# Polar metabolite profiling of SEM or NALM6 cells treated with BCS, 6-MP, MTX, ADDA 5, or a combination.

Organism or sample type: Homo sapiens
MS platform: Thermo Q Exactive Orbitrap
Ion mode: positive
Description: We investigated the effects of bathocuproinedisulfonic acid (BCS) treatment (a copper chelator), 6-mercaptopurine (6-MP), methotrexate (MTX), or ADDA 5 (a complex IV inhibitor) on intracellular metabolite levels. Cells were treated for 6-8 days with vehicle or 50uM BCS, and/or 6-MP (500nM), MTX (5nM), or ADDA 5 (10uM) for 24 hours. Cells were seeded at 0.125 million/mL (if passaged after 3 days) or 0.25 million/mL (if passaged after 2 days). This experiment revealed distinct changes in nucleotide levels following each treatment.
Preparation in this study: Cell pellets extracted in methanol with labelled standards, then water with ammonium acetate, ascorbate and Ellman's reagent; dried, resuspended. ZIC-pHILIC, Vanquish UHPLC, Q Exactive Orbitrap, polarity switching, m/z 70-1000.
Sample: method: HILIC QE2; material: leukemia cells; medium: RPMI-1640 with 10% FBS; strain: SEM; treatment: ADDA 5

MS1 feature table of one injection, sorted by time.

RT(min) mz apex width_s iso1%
8.23 221.065 1.8e5 6 -
8.23 395.101 1.8e5 19 -
8.25 204.064 6.1e5 12 -
8.25 186.053 5.3e5 10 -
8.25 279.118 4.3e5 25 -
8.25 243.047 3.7e5 16 -
8.25 192.040 2.7e5 25 -
8.25 138.032 2.4e5 7 -
8.25 407.129 2.2e5 40 -
8.25 170.097 1.9e5 35 -
8.25 194.118 1.9e5 32 -
8.25 360.092 1.6e5 10 -
8.25 287.106 1.6e5 19 -
8.25 252.097 1.6e5 15 -
8.25 88.022 1.5e5 22 -
8.25 228.098 1.5e5 21 -
8.28 203.057 6.7e5 10 -
8.28 88.039 2.4e5 9 -
8.28 133.079 1.5e5 40 -
8.30 269.039 9.3e5 12 -
8.30 160.061 9.0e5 16 -
8.30 109.040 6.7e5 4 -
8.30 169.061 6.7e5 18 -
8.30 438.100 5.8e5 12 -
8.30 332.108 5.0e5 38 -
8.30 227.102 4.5e5 29 -
8.30 173.021 4.2e5 12 -
8.30 426.096 4.1e5 34 -
8.30 203.058 4.0e5 9 -
8.30 244.081 3.7e5 41 -
8.30 459.172 3.0e5 43 -
8.30 344.090 3.0e5 9 -
8.30 264.107 2.8e5 59 -
8.30 98.984 2.2e5 9 -
8.30 372.139 2.1e5 15 -
8.30 452.090 2.1e5 21 -
8.30 306.014 2.0e5 6 -
8.30 163.133 1.7e5 21 -
8.30 288.119 1.6e5 24 -
8.33 127.050 1.1e6 22 -
8.33 272.087 6.6e5 31 -
8.33 324.016 4.4e5 10 -
8.33 318.093 4.1e5 13 -
8.33 150.066 4.0e5 13 -
8.33 262.103 3.9e5 34 -
8.33 248.124 3.4e5 23 -
8.33 238.082 3.3e5 41 -
8.33 122.071 1.5e5 10 -
8.33 369.092 1.5e5 16 -
8.35 84.044 1.7e6 21 -
8.35 143.045 8.0e5 10 -
8.35 129.066 6.3e5 15 -
8.35 112.039 5.1e5 16 -
8.35 125.084 5.1e5 10 -
8.35 180.087 3.8e5 23 -
8.35 236.150 2.1e5 13 -
8.35 119.082 1.7e5 16 -
8.38 305.001 5.8e5 13 -
8.38 126.103 4.3e5 18 -
8.38 325.008 4.2e5 12 -
8.38 166.109 2.3e5 10 -
8.38 163.050 2.3e5 23 -
8.38 331.044 1.6e5 7 -
8.40 359.108 1.5e6 21 14
8.40 259.092 1.3e6 18 -
8.40 319.124 1.2e6 15 -
8.40 304.113 9.2e5 41 -
8.40 199.071 8.0e5 13 -
8.40 463.119 8.0e5 13 24
8.40 666.131 7.9e5 13 23
8.40 181.061 4.9e5 19 -
8.40 301.102 4.9e5 19 -
8.40 177.051 4.7e5 6 -
8.40 373.124 3.7e5 40 -
8.40 300.994 3.0e5 10 -
8.40 125.035 2.3e5 9 -
8.40 249.061 2.3e5 12 -
8.40 303.049 2.3e5 7 -
8.40 242.077 2.1e5 18 -
8.40 298.093 2.0e5 10 -
8.40 364.123 1.9e5 12 -
8.40 178.123 1.5e5 15 -
8.45 513.146 5.2e5 41 -
8.45 167.092 2.2e5 18 -
8.47 381.053 7.9e5 15 -
8.47 550.115 2.8e5 6 -
8.47 275.135 2.4e5 6 -
8.47 361.087 1.9e5 18 -
8.47 282.118 1.9e5 16 -
8.47 327.081 1.7e5 9 -
8.50 286.103 1.4e6 41 -
8.50 130.050 1.3e6 40 -
8.50 305.097 1.3e6 56 -
8.50 216.087 1.2e6 44 -
8.50 333.092 1.1e6 19 -
8.50 116.071 1.1e6 12 -
8.50 190.071 1.1e6 29 -
8.50 140.034 1.0e6 10 -
8.50 153.066 9.4e5 22 -
8.50 261.072 9.3e5 15 -
8.50 276.195 9.1e5 84 -
8.50 345.104 7.8e5 10 -
8.50 315.081 7.6e5 54 -
8.50 288.071 6.7e5 19 -
8.50 332.061 6.6e5 13 -
8.50 241.082 6.5e5 23 -
8.50 285.071 5.1e5 38 -
8.50 356.108 4.9e5 32 -
8.50 171.040 4.7e5 23 -
8.50 364.098 4.3e5 10 -
8.50 374.119 4.3e5 34 -
8.50 349.076 4.3e5 15 -
8.50 349.087 4.0e5 13 -
8.50 290.098 3.8e5 19 -
8.50 357.081 3.7e5 15 -
8.50 270.060 3.5e5 18 -
8.50 380.118 3.5e5 29 -
8.50 312.082 3.3e5 12 -
8.50 381.038 3.3e5 10 -
8.50 362.108 3.0e5 43 -
8.50 138.019 3.0e5 22 -
8.50 402.114 2.8e5 41 -
8.50 445.108 2.8e5 16 -
8.50 124.039 2.7e5 60 -
8.50 398.118 2.6e5 13 -
8.50 147.040 2.6e5 7 -
8.50 110.024 2.3e5 19 -
8.50 232.101 2.3e5 16 -
8.50 198.076 2.3e5 57 -
8.50 240.098 1.9e5 51 -
8.50 393.113 1.7e5 10 -
8.50 147.092 1.7e5 28 -
8.52 236.076 1.1e6 31 -
8.52 194.054 8.7e5 23 -
8.52 243.061 6.6e5 15 -
8.52 346.124 3.5e5 26 -
8.52 397.073 3.5e5 15 -
8.52 311.087 3.0e5 23 -
8.52 407.020 2.9e5 23 -
8.52 344.108 2.3e5 19 -
8.52 193.047 2.1e5 18 -
8.52 391.134 2.1e5 12 -
8.55 171.113 1.4e6 22 -
8.55 104.071 1.4e6 57 -
8.55 164.055 1.1e6 16 -
8.55 228.062 1.1e6 15 -
8.55 150.076 1.1e6 23 -
8.55 84.044 1.1e6 18 -
8.55 186.040 4.0e5 19 -
8.55 72.044 2.9e5 37 -
8.55 106.086 2.8e5 32 -
8.57 214.032 1.3e6 16 -
8.57 158.154 7.0e5 28 -
8.57 401.214 4.0e5 15 -
8.57 100.039 3.2e5 12 -
8.57 291.051 3.1e5 9 -
8.57 144.982 3.0e5 10 -
8.57 416.083 2.7e5 57 -
8.57 424.108 2.7e5 21 -
8.57 563.111 2.5e5 10 -
8.57 285.094 2.2e5 62 -
8.57 253.082 2.0e5 16 -
8.57 388.134 2.0e5 29 -
8.57 372.139 1.9e5 13 -
8.57 270.108 1.9e5 18 -
8.60 83.060 1.1e6 129 -
8.62 344.058 3.8e5 23 -
8.62 464.084 3.1e5 6 -
8.62 334.076 2.7e5 18 -
8.62 366.102 2.6e5 16 -
8.62 379.134 2.6e5 29 -
8.62 354.103 2.3e5 7 -
8.62 155.034 2.2e5 21 -
8.62 165.080 2.0e5 12 -
8.62 231.061 2.0e5 18 -
8.65 162.076 1.6e6 18 -
8.65 166.071 1.5e6 18 -
8.65 302.098 1.1e6 19 -
8.65 258.061 8.8e5 19 -
8.65 239.066 8.7e5 29 -
8.65 183.076 8.7e5 19 -
8.65 318.081 8.6e5 16 -
8.65 175.071 8.3e5 12 -
8.65 488.151 8.2e5 22 -
8.65 265.103 8.1e5 18 -
8.65 405.113 8.0e5 37 -
8.65 147.076 7.7e5 21 -
8.65 255.060 7.4e5 22 -
8.65 316.064 6.9e5 16 -
8.65 239.139 5.7e5 23 -
8.65 143.056 5.5e5 9 -
8.65 404.130 5.4e5 44 -
8.65 286.055 5.3e5 19 -
8.65 218.066 5.2e5 26 -
8.65 237.108 5.0e5 9 -
8.65 176.056 4.9e5 19 -
8.65 314.098 4.6e5 23 -
8.65 384.103 4.4e5 16 -
8.65 317.097 4.3e5 37 -
8.65 347.058 4.3e5 12 -
8.65 337.031 4.3e5 15 -
8.65 297.069 4.1e5 15 -
8.65 205.082 4.0e5 18 -
8.65 291.068 3.8e5 10 -
8.65 118.050 3.6e5 21 -
8.65 228.050 3.6e5 21 -
8.65 351.103 3.6e5 12 -
8.65 401.069 3.3e5 7 -
8.65 320.097 3.2e5 41 -
8.65 345.092 3.2e5 23 -
8.65 348.140 2.9e5 18 -
8.65 336.139 2.8e5 12 -
8.65 300.070 2.8e5 38 -
8.65 234.061 2.7e5 20 -
8.65 303.118 2.6e5 22 -
8.65 314.085 2.5e5 9 -
8.65 330.129 2.5e5 22 -
8.65 350.108 2.2e5 10 -
8.65 337.096 2.2e5 10 -
8.65 166.084 1.9e5 12 -
8.67 338.098 1.6e6 15 28
8.67 245.077 1.6e6 10 -
8.67 266.087 1.5e6 19 -
8.67 142.050 1.2e6 19 -
8.67 210.061 1.1e6 10 -
8.67 206.066 1.0e6 9 -
8.67 146.045 1.0e6 18 -
8.67 209.077 1.0e6 23 -
8.67 206.102 1.0e6 19 -
8.67 273.071 8.4e5 25 -
8.67 128.034 8.1e5 25 -
8.67 129.018 7.3e5 12 -
8.67 292.114 7.3e5 23 -
8.67 162.040 7.2e5 10 -
8.67 221.113 7.1e5 21 -
8.67 184.024 6.3e5 7 -
8.67 292.066 6.2e5 21 -
8.67 456.071 6.1e5 16 -
8.67 332.095 5.6e5 12 -
8.67 289.055 5.0e5 29 -
8.67 280.102 4.7e5 28 -
8.67 283.049 4.1e5 7 -
8.67 260.087 4.1e5 10 -
8.67 361.124 3.9e5 68 -
8.67 328.114 3.5e5 19 -
8.67 308.097 3.3e5 22 -
8.67 338.341 3.2e5 25 -
8.67 113.023 3.0e5 13 -
8.67 181.038 2.9e5 6 -
8.67 389.119 2.8e5 41 -
8.67 246.108 2.6e5 31 -
8.67 185.045 2.6e5 41 -
8.67 363.103 2.6e5 15 -
8.67 312.092 2.1e5 16 -
8.67 663.453 2.0e5 34 -
8.69 709.072 1.6e6 9 -
8.69 444.056 1.4e6 9 -
8.69 336.053 1.3e6 9 -
8.69 340.077 1.2e6 9 -
8.69 448.050 1.2e6 9 -
8.69 349.124 1.2e6 10 -
8.69 499.056 1.1e6 9 -
8.69 137.071 1.0e6 31 -
8.69 274.092 9.7e5 12 -
8.69 342.044 9.6e5 10 -
8.69 179.041 9.5e5 9 -
8.69 719.057 8.6e5 9 -
8.69 177.044 8.2e5 9 -
8.69 391.052 7.9e5 9 -
8.69 497.059 7.8e5 9 -
8.69 310.113 7.4e5 10 -
8.69 225.072 7.3e5 10 -
8.69 393.050 7.2e5 9 -
8.69 392.118 7.1e5 18 -
8.69 501.054 6.8e5 9 -
8.69 285.046 6.5e5 9 -
8.69 442.059 6.3e5 9 -
8.69 385.135 5.5e5 13 -
8.69 158.045 5.0e5 53 -
8.69 335.108 5.0e5 28 -
8.69 450.047 4.8e5 7 -
8.69 307.066 4.8e5 12 -
8.69 396.113 4.6e5 13 -
8.69 124.073 4.4e5 9 -
8.69 218.114 4.4e5 16 -
8.69 261.061 4.4e5 21 -
8.69 111.008 4.3e5 10 -
8.69 707.075 4.3e5 7 -
8.69 144.029 4.3e5 21 -
8.69 395.046 4.0e5 7 -
8.69 85.039 4.0e5 9 -
8.69 364.135 3.9e5 16 -
8.69 189.051 3.8e5 16 -
8.69 378.103 3.7e5 23 -
8.69 389.056 3.6e5 7 -
8.69 332.146 3.6e5 16 -
8.69 321.129 3.5e5 25 -
8.69 287.043 3.5e5 15 -
8.69 503.050 3.5e5 6 -
8.69 243.050 3.5e5 16 -
8.69 240.050 3.4e5 19 -
8.69 244.191 3.3e5 91 -
8.69 253.104 3.2e5 29 -
8.69 274.056 3.2e5 10 -
8.69 119.090 3.2e5 7 -
8.69 200.056 3.1e5 21 -
8.69 375.091 3.1e5 13 -
8.69 418.145 3.0e5 19 -
8.69 139.039 2.9e5 22 -
8.69 182.045 2.9e5 26 -
8.69 375.198 2.9e5 12 -
8.69 129.030 2.8e5 9 -
8.69 413.082 2.7e5 12 -
8.69 151.087 2.7e5 18 -
8.69 136.112 2.6e5 142 -
8.69 344.041 2.6e5 7 -
8.69 406.097 2.4e5 34 -
8.69 342.102 2.3e5 13 -
8.69 183.040 2.2e5 22 -
8.69 660.062 2.0e5 6 -
8.69 330.081 1.9e5 15 -
8.72 143.045 1.5e6 12 -
8.72 226.180 9.3e5 79 -
8.72 111.019 9.2e5 9 -
8.72 170.045 7.6e5 10 -
8.72 204.064 7.6e5 9 -
8.72 204.050 6.8e5 12 -
8.72 357.140 4.5e5 25 -
8.72 366.132 4.0e5 9 -
8.72 141.029 4.0e5 10 -
8.72 186.053 3.7e5 7 -
8.72 197.045 3.5e5 19 -
8.72 172.024 2.7e5 21 -
8.72 760.583 2.6e5 18 -
8.72 216.098 2.4e5 10 -
8.72 352.123 2.4e5 53 -
8.72 135.055 2.2e5 47 -
8.72 365.118 2.2e5 40 -
8.72 357.092 2.2e5 81 -
8.72 138.066 2.1e5 47 -
8.74 114.055 1.4e6 13 -
8.74 412.117 8.4e5 7 -
8.74 113.035 7.0e5 22 -
8.74 149.035 6.6e5 19 -
8.74 133.063 5.6e5 12 -
8.74 310.124 3.5e5 9 -
8.74 151.050 2.3e5 15 -
8.74 146.165 2.2e5 23 -
8.74 213.160 2.1e5 34 -
8.74 306.014 1.8e5 7 -
8.77 531.158 3.3e5 26 -
8.77 432.125 3.1e5 26 -
8.77 176.092 2.9e5 13 -
8.79 122.096 1.1e6 254 -
8.79 294.109 7.1e5 12 -
8.79 265.111 6.1e5 31 -
8.79 132.072 3.5e5 13 -
8.79 255.108 3.3e5 22 -
8.79 221.077 2.9e5 10 -
8.79 284.106 1.9e5 10 -
8.79 71.073 1.8e5 9 -
8.79 161.096 1.8e5 13 -
8.82 258.121 9.8e5 16 -
8.82 135.096 3.6e5 12 -
8.82 86.096 3.3e5 13 -
8.82 122.071 3.2e5 26 -
8.82 277.199 2.3e5 82 -
8.82 285.094 1.8e5 22 -
8.84 319.063 8.4e5 25 -
8.84 227.066 8.3e5 37 -
8.84 322.124 5.4e5 15 -
8.84 164.085 4.9e5 22 -
8.84 314.108 4.6e5 23 -
8.84 355.023 3.1e5 19 -
8.84 189.196 2.5e5 25 -
8.84 581.994 2.4e5 9 -
8.87 124.999 1.4e6 13 -
8.87 280.092 9.2e5 15 -
8.87 259.107 7.1e5 15 -
8.87 199.060 5.6e5 18 -
8.87 213.048 3.8e5 22 -
8.87 363.070 2.1e5 9 -
8.87 476.140 1.7e5 13 -
8.89 296.097 1.6e6 21 -
8.89 390.060 1.2e6 18 -
8.89 251.124 1.2e6 15 -
8.89 110.071 8.2e5 24 -
8.89 159.076 6.4e5 16 -
8.89 244.093 4.1e5 22 -
8.89 98.984 3.2e5 13 -
8.89 432.143 2.2e5 12 -
8.89 227.055 1.8e5 26 -
8.91 408.113 9.5e5 28 -
8.91 309.129 3.7e5 15 -
8.91 405.209 3.4e5 13 -
8.91 414.059 2.2e5 9 -
8.91 147.092 1.6e5 9 -
8.91 388.135 1.5e5 15 -
8.94 275.076 1.1e6 31 -
8.94 293.086 9.6e5 31 -
